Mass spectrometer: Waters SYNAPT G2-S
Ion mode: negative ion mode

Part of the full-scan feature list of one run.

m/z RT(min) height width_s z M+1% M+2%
239.071 2.83 3.0e2 24 - - -
391.161 2.83 2.5e2 9 - - -
359.171 2.83 2.2e2 7 - - -
257.047 2.83 2.0e2 6 - - -
625.142 2.85 3.6e3 23 - - -
121.066 2.85 3.2e3 5 - - -
253.051 2.85 2.1e3 7 - - -
243.124 2.85 1.7e3 5 - - -
263.149 2.85 1.7e3 4 - - -
332.117 2.85 1.5e3 13 - - -
213.077 2.85 1.5e3 11 - - -
213.113 2.85 1.3e3 6 - - -
339.035 2.85 1.3e3 4 - - -
521.167 2.85 1.3e3 4 - - -
367.013 2.85 1.2e3 23 - - -
343.140 2.85 6.8e2 5 - - -
187.134 2.85 5.4e2 5 - - -
254.980 2.85 4.8e2 19 - - -
249.010 2.85 4.2e2 6 - - -
287.023 2.85 4.1e2 11 - - -
277.003 2.85 2.9e2 16 - - -
461.074 2.85 2.8e2 5 - - -
491.084 2.85 2.6e2 4 - - -
161.045 2.85 2.1e2 7 - - -
373.151 2.87 3.7e3 4 - - -
257.103 2.87 1.1e3 4 - - -
251.103 2.87 1.1e3 3 - - -
282.968 2.87 1.0e3 13 - - -
503.084 2.87 8.8e2 4 - - -
245.139 2.87 8.6e2 5 - - -
399.039 2.87 6.0e2 17 - - -
762.172 2.87 5.7e2 3 - - -
367.144 2.87 5.0e2 10 - - -
493.101 2.87 3.9e2 7 - - -
382.067 2.87 2.9e2 16 - - -
209.044 2.87 2.7e2 19 - - -
230.012 2.87 2.4e2 9 - - -
513.015 2.88 1.3e3 14 - - -
614.192 2.88 8.1e2 6 - - -
440.157 2.88 7.7e2 3 - - -
248.013 2.88 7.6e2 10 - - -
283.154 2.88 6.2e2 6 - - -
291.959 2.88 5.4e2 5 - - -
181.014 2.88 4.2e2 9 - - -
326.162 2.88 3.7e2 16 - - -
441.176 2.88 3.7e2 21 - - -
636.170 2.88 3.3e2 9 - - -
871.165 2.88 3.3e2 13 - - -
525.153 2.88 3.2e2 8 - - -
319.139 2.90 3.5e3 4 - - -
419.089 2.90 2.0e3 5 - - -
229.108 2.90 1.9e3 6 - - -
477.132 2.90 1.5e3 6 - - -
416.158 2.90 1.1e3 4 - - -
338.042 2.90 9.3e2 24 - - -
307.177 2.90 4.4e2 10 - - -
268.991 2.90 3.1e2 11 - - -
368.016 2.90 3.1e2 17 - - -
212.436 2.90 2.8e2 7 - - -
318.100 2.90 2.6e2 11 - - -
335.171 2.92 2.9e3 6 - - -
616.204 2.92 2.7e3 4 - - -
643.220 2.92 2.3e3 4 - - -
653.168 2.92 1.0e3 6 - - -
252.086 2.92 6.0e2 9 - - -
535.110 2.92 3.9e2 15 - - -
333.192 2.92 3.8e2 20 - - -
167.071 2.92 2.4e2 9 - - -
691.098 2.93 3.4e3 4 1 36 16
201.113 2.93 2.1e3 5 - - -
477.102 2.93 1.9e3 5 - - -
713.081 2.93 1.6e3 5 - - -
448.086 2.93 8.5e2 6 - - -
183.102 2.93 7.5e2 6 - - -
696.044 2.93 4.5e2 4 - - -
389.146 2.93 2.7e2 16 - - -
151.042 2.93 2.6e2 9 - - -
119.050 2.96 3.3e3 5 - - -
299.055 2.96 3.1e3 4 - - -
307.140 2.96 2.0e3 4 - - -
204.067 2.96 1.3e3 6 - - -
400.047 2.96 1.3e3 7 - - -
497.070 2.96 7.0e2 4 - - -
313.166 2.96 5.2e2 25 - - -
145.014 2.96 3.4e2 18 - - -
690.103 2.96 3.2e2 6 - - -
360.141 2.96 2.9e2 13 - - -
416.193 2.98 3.1e3 4 - - -
256.119 2.98 1.9e3 5 - - -
416.156 2.98 1.7e3 3 - - -
467.060 2.98 1.4e3 7 - - -
462.968 2.98 9.3e2 14 - - -
491.156 2.98 8.0e2 6 - - -
392.138 2.98 5.3e2 10 - - -
514.017 2.98 2.6e2 9 - - -
497.978 2.98 2.4e2 8 - - -
239.090 3.00 3.0e3 4 - - -
155.107 3.00 2.9e3 4 - - -
452.100 3.00 1.8e3 4 - - -
427.197 3.00 1.2e3 6 - - -
